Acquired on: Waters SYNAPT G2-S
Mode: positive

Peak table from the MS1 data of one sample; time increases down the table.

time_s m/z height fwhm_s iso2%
305 365.044 1.2e3 12 -
305 192.998 1.2e3 8 -
305 331.060 8.0e2 7 -
305 337.088 7.2e2 8 -
305 289.112 4.8e2 8 -
305 311.036 4.1e2 11 -
305 166.084 4.1e2 10 -
305 275.001 4.0e2 4 -
305 259.097 3.8e2 3 -
306 263.136 7.7e2 12 -
306 190.045 5.9e2 8 -
306 373.048 4.3e2 10 -
306 267.113 4.3e2 9 -
307 226.116 1.0e3 9 -
307 221.003 5.7e2 13 -
307 267.108 5.5e2 10 -
307 334.334 4.4e2 8 -
307 279.110 4.0e2 5 -
308 149.021 1.9e3 6 -
308 123.055 1.8e3 12 -
308 303.070 1.4e3 6 -
308 315.103 1.2e3 12 -
308 201.074 7.5e2 5 -
308 398.025 7.5e2 8 -
308 223.054 6.5e2 8 -
308 274.106 4.3e2 6 -
310 144.047 1.4e3 8 -
310 216.031 8.7e2 6 -
310 398.022 8.1e2 14 -
310 258.130 6.8e2 10 -
310 262.036 6.5e2 6 -
310 271.059 5.1e2 8 -
310 355.262 4.9e2 5 -
310 294.128 4.9e2 15 -
310 307.137 4.5e2 14 -
310 219.134 4.3e2 9 -
310 155.043 3.8e2 13 -
311 343.063 9.0e2 15 -
311 174.087 6.1e2 24 -
311 236.148 5.4e2 6 -
311 186.087 5.2e2 6 -
311 225.123 4.4e2 8 -
312 331.078 8.5e2 8 -
312 245.075 5.7e2 12 -
312 229.128 5.4e2 10 -
312 243.136 5.0e2 12 -
312 447.091 4.8e2 11 -
312 383.094 4.7e2 13 -
312 253.128 3.9e2 15 -
313 261.123 9.9e2 13 -
313 203.019 7.9e2 12 -
313 111.056 7.8e2 8 -
313 132.102 6.3e2 8 -
313 267.131 4.3e2 10 -
314 285.155 1.9e3 7 -
314 181.037 1.1e3 9 -
314 157.060 8.7e2 8 -
314 245.149 5.2e2 7 -
314 270.156 5.0e2 9 -
314 166.097 4.7e2 14 -
314 114.055 4.0e2 23 -
314 267.134 4.0e2 7 -
314 243.132 3.8e2 10 -
315 255.133 1.7e3 10 -
315 254.110 1.1e3 6 -
315 276.091 5.5e2 5 -
315 317.119 4.2e2 5 -
316 333.141 8.2e2 7 -
316 349.115 5.3e2 4 -
317 309.095 9.7e2 14 -
317 269.109 8.1e2 7 -
317 134.096 5.6e2 12 -
317 100.076 4.9e2 14 -
317 706.377 4.6e2 6 -
317 459.138 4.3e2 11 -
317 305.108 4.1e2 16 -
318 705.377 1.5e3 5 -
318 249.024 1.4e3 6 -
318 146.081 8.6e2 8 -
318 276.143 6.9e2 23 -
319 130.050 1.6e3 7 -
319 194.042 7.7e2 5 -
319 146.118 7.1e2 6 -
319 294.182 5.6e2 12 -
319 334.338 5.2e2 21 -
319 264.998 4.6e2 8 -
319 142.086 4.1e2 6 -
319 306.047 3.8e2 6 -
320 246.162 8.1e2 11 -
320 326.087 4.2e2 11 -
321 230.158 1.7e3 34 -
321 283.139 1.6e3 29 -
321 239.138 6.2e2 17 -
321 282.180 5.8e2 9 -
321 242.102 5.4e2 8 -
322 221.128 1.1e3 11 -
322 361.364 1.0e3 24 -
322 279.169 9.1e2 10 -
322 307.099 8.1e2 10 -
322 290.122 6.9e2 41 -
322 276.146 6.1e2 5 -
322 294.179 5.7e2 19 -
323 110.071 1.7e3 8 -
323 152.082 1.2e3 6 -
323 156.077 9.1e2 6 -
323 180.076 5.4e2 9 -
323 262.126 4.9e2 11 -
323 220.068 4.8e2 7 -
323 242.051 4.2e2 7 -
323 288.203 3.9e2 7 -
325 238.074 8.3e2 6 -
325 153.041 5.9e2 8 -
325 203.018 5.7e2 6 -
326 614.205 1.4e3 7 -
326 209.128 6.6e2 30 -
327 195.113 3.9e2 23 -
327 214.119 3.8e2 14 -
328 200.102 5.1e2 7 -
328 303.112 5.0e2 13 -
329 346.053 1.2e3 12 -
329 368.036 5.6e2 15 -
329 227.138 4.2e2 7 -
330 155.081 8.4e2 20 -
330 413.123 8.0e2 6 -
330 252.159 6.2e2 6 -
331 376.041 1.5e3 6 -
331 190.118 1.3e3 17 -
331 398.023 9.1e2 6 -
331 280.165 8.1e2 20 -
331 224.091 8.0e2 7 -
331 200.011 7.2e2 5 -
331 224.111 6.3e2 11 -
331 144.045 5.6e2 6 -
331 269.124 4.9e2 10 -
331 196.096 4.4e2 18 -
332 240.095 1.4e3 6 -
332 256.069 5.4e2 5 -
332 335.096 5.4e2 17 -
332 159.029 5.1e2 7 -
332 458.470 3.9e2 18 -
332 307.139 3.8e2 6 -
333 245.150 5.4e2 8 -
333 319.134 4.2e2 10 -
334 319.136 7.2e2 9 -
334 307.100 4.6e2 8 -
334 158.117 3.9e2 21 -
335 271.060 4.6e2 13 -
336 113.024 1.3e3 5 -
336 311.036 9.9e2 5 -
336 229.129 8.8e2 4 -
336 203.139 6.2e2 9 -
337 293.121 1.4e3 9 -
337 309.096 8.7e2 10 -
337 166.098 5.4e2 8 -
337 253.129 5.0e2 7 -
337 335.093 4.4e2 14 -
337 281.098 4.2e2 11 -
338 447.090 1.2e3 11 -
339 261.123 9.9e2 7 -
339 262.127 4.4e2 13 -
341 136.048 6.4e2 18 -
342 239.137 5.6e2 5 -
342 275.160 5.2e2 10 -
342 170.033 4.5e2 19 -
343 334.175 8.6e2 7 -
343 343.064 7.1e2 7 -
343 202.071 4.6e2 10 -
343 134.097 4.2e2 6 -
344 241.129 7.7e2 20 -
345 284.332 5.1e2 4 -
345 306.049 4.9e2 6 -
345 112.050 3.9e2 6 -
347 143.034 5.0e2 29 -
348 265.154 1.1e3 8 -
348 224.091 6.9e2 5 -
348 269.124 4.8e2 5 -
349 592.295 7.3e2 14 -
350 168.052 1.4e3 16 -
350 114.066 8.4e2 12 -
351 263.145 1.5e3 18 -
351 346.054 1.3e3 8 -
351 198.124 6.3e2 22 -
351 133.072 4.0e2 16 -
352 154.134 7.4e2 20 -
352 236.148 4.0e2 17 -
354 319.125 5.6e2 11 -
355 447.092 1.3e3 5 -
355 132.102 5.7e2 7 -
357 264.159 8.8e2 7 -
357 152.070 8.7e2 6 -
357 319.131 8.0e2 7 -
357 244.129 7.2e2 9 -
357 310.176 5.9e2 23 -
357 281.099 5.9e2 6 -
357 335.104 5.8e2 9 -
357 297.169 5.3e2 9 -
358 168.066 7.2e2 6 -
358 317.078 5.4e2 9 -
358 266.159 5.1e2 10 -
358 319.136 4.5e2 6 -
359 316.211 1.3e3 9 -
359 242.158 1.0e3 11 -
359 126.054 8.1e2 13 -
359 266.149 7.9e2 8 -
359 120.066 7.0e2 11 -
359 317.081 4.8e2 10 -
359 267.135 4.2e2 7 -
360 289.092 1.0e3 10 -
360 242.153 6.4e2 12 -
360 192.123 6.2e2 10 -
360 238.143 5.6e2 7 -
360 181.096 4.5e2 7 -
360 320.160 4.3e2 4 -
360 258.145 3.9e2 5 -
361 322.142 9.2e2 5 -
361 338.086 6.6e2 10 -
361 242.148 5.4e2 7 -
361 203.053 3.8e2 23 -
362 273.179 9.1e2 8 -
362 243.145 7.4e2 8 -
362 247.140 6.1e2 7 -
362 128.071 5.6e2 6 -
362 343.162 4.1e2 10 -
362 282.145 3.9e2 7 -
363 156.102 1.7e3 8 -
363 283.140 8.4e2 5 -
363 276.158 5.5e2 6 -
363 143.082 4.4e2 14 -
363 707.218 4.3e2 13 -
364 118.061 1.8e3 12 -
364 367.109 1.3e3 22 -
364 173.092 1.0e3 11 -
364 144.113 6.8e2 5 -
364 167.070 6.7e2 7 -
364 159.076 5.8e2 13 -
365 227.109 5.7e2 13 -
365 340.184 5.2e2 5 -
365 274.184 4.8e2 5 -
366 189.087 1.9e3 7 -
366 180.102 1.0e3 15 -
366 684.199 5.6e2 8 -
366 340.190 4.7e2 8 -
367 104.071 1.9e3 16 -
367 432.086 7.4e2 9 -
367 111.055 6.9e2 9 -
367 448.060 6.7e2 10 -
367 335.072 6.4e2 8 -
367 410.102 5.9e2 8 -
367 212.092 5.3e2 8 -
367 362.097 3.9e2 6 -
368 194.118 1.9e3 9 -
368 245.113 9.2e2 16 -
368 332.133 3.9e2 12 -
369 128.082 2.1e3 16 -
369 253.069 5.5e2 19 -
369 335.098 4.1e2 5 -
369 342.194 3.8e2 10 -
370 279.133 1.3e3 9 -
370 592.296 1.2e3 6 -
370 702.261 1.1e3 7 -
370 164.071 9.1e2 10 -
370 211.144 5.9e2 6 -
370 526.173 4.9e2 4 -
370 297.690 4.3e2 6 -
371 152.036 1.0e3 8 -
371 273.108 8.2e2 7 -
371 230.113 8.0e2 20 -
371 141.066 7.4e2 6 -
371 311.158 4.9e2 14 -
371 297.109 4.2e2 6 -
371 307.104 4.1e2 8 -
373 346.222 1.5e3 9 -
373 289.091 1.4e3 18 -
373 180.086 8.9e2 17 -
373 343.122 7.0e2 7 -
373 175.108 6.5e2 11 -
373 259.080 6.2e2 19 -
373 228.069 5.8e2 8 -
373 112.076 4.9e2 27 -
373 198.097 4.9e2 11 -
373 241.070 4.2e2 16 -
374 286.175 1.1e3 5 -
374 109.029 1.0e3 9 -
374 298.092 8.7e2 8 -
374 171.065 7.8e2 9 -
374 345.094 7.4e2 9 -
374 260.124 7.0e2 8 -
374 271.080 6.9e2 20 -
374 177.103 4.7e2 12 -
374 333.119 3.9e2 9 -
375 273.180 1.1e3 20 -
375 130.098 1.1e3 9 -
375 122.061 5.7e2 4 -
375 305.160 5.5e2 8 -
375 342.189 5.4e2 14 -
375 252.054 5.1e2 8 -
375 360.201 4.4e2 6 -
376 367.148 1.6e3 15 -
376 247.165 1.2e3 27 -
376 157.097 1.1e3 17 -
376 270.064 1.1e3 11 -
376 384.071 7.3e2 11 -
376 302.087 4.3e2 8 -
377 453.139 6.2e2 3 -
377 286.177 4.9e2 4 -
377 475.121 4.3e2 4 -
377 508.273 3.9e2 5 -
378 142.086 1.5e3 7 -
378 338.086 1.4e3 5 -
378 317.081 1.1e3 4 -
378 258.097 9.9e2 11 -
378 276.143 4.5e2 27 -
379 257.160 1.5e3 16 -
379 281.114 8.4e2 12 -
379 162.055 6.9e2 7 -
379 216.123 6.6e2 6 -
379 219.047 6.5e2 6 -
380 251.139 1.5e3 18 -
380 176.091 9.7e2 5 -
381 295.164 1.7e3 12 -
381 453.143 1.1e3 7 -
381 213.123 9.7e2 35 -
381 212.092 8.4e2 10 -
381 244.130 8.1e2 8 -
381 231.145 7.8e2 9 -
381 475.126 6.6e2 12 -
381 185.129 6.3e2 7 -
381 189.033 6.3e2 10 -
381 289.139 6.0e2 13 -
382 350.101 1.7e3 14 -
382 497.132 1.1e3 9 18
382 535.087 1.0e3 9 -
382 182.081 9.9e2 11 -
382 519.114 8.1e2 14 -
382 311.122 4.2e2 6 -
382 326.179 4.1e2 10 -
383 335.072 2.0e3 5 -
383 410.104 1.9e3 5 -
383 448.060 1.8e3 5 17
383 432.086 1.6e3 5 -
383 307.076 1.1e3 4 -
383 323.160 7.8e2 6 -
383 191.047 5.5e2 5 -
383 240.265 4.9e2 12 -
383 172.061 4.5e2 9 -
383 498.131 4.4e2 8 -
383 215.139 3.9e2 20 -
384 422.102 9.4e2 13 -
384 175.119 7.6e2 16 -
384 138.055 6.4e2 14 -
384 491.099 6.4e2 10 -
384 138.022 5.3e2 10 -
384 188.129 4.2e2 8 -
384 291.105 4.1e2 4 -
385 154.050 1.1e3 7 -
385 247.129 9.9e2 16 -
385 201.123 9.3e2 21 -
385 115.087 6.2e2 17 -
385 182.093 5.2e2 15 -
385 326.170 5.1e2 13 -
385 100.076 4.4e2 18 -
385 113.071 4.4e2 15 -
385 314.083 4.1e2 28 -
386 158.081 2.1e3 17 -
386 341.171 1.3e3 5 -
386 224.128 1.0e3 13 -
386 120.081 9.4e2 8 -
386 158.093 6.7e2 17 -
386 278.102 5.2e2 7 -
386 112.087 3.7e2 17 -
387 362.217 2.1e3 10 -
387 289.175 1.4e3 15 -
387 305.161 8.2e2 9 -
387 196.097 7.7e2 8 -
389 171.065 1.5e3 6 -
389 116.071 1.1e3 37 -
389 345.093 1.0e3 7 -
389 531.131 9.3e2 5 -
389 152.034 8.1e2 9 -
389 347.095 7.0e2 8 -
389 547.105 6.5e2 7 -
389 283.129 5.8e2 20 -
389 147.044 4.9e2 28 -
389 188.035 4.1e2 10 -
389 319.093 4.0e2 11 -
389 333.115 3.7e2 8 -
390 526.173 1.1e3 7 -
390 276.155 3.9e2 7 -
391 149.027 1.6e3 11 -
391 166.053 1.2e3 12 -
391 393.099 5.4e2 4 -
392 238.071 5.6e2 29 -
392 491.102 5.2e2 14 -
392 235.107 5.1e2 9 -
392 514.533 4.0e2 34 -
392 409.074 3.9e2 6 -
393 497.131 1.5e3 4 -
393 291.145 7.5e2 6 -
393 281.112 6.5e2 9 -
393 132.102 4.7e2 24 -
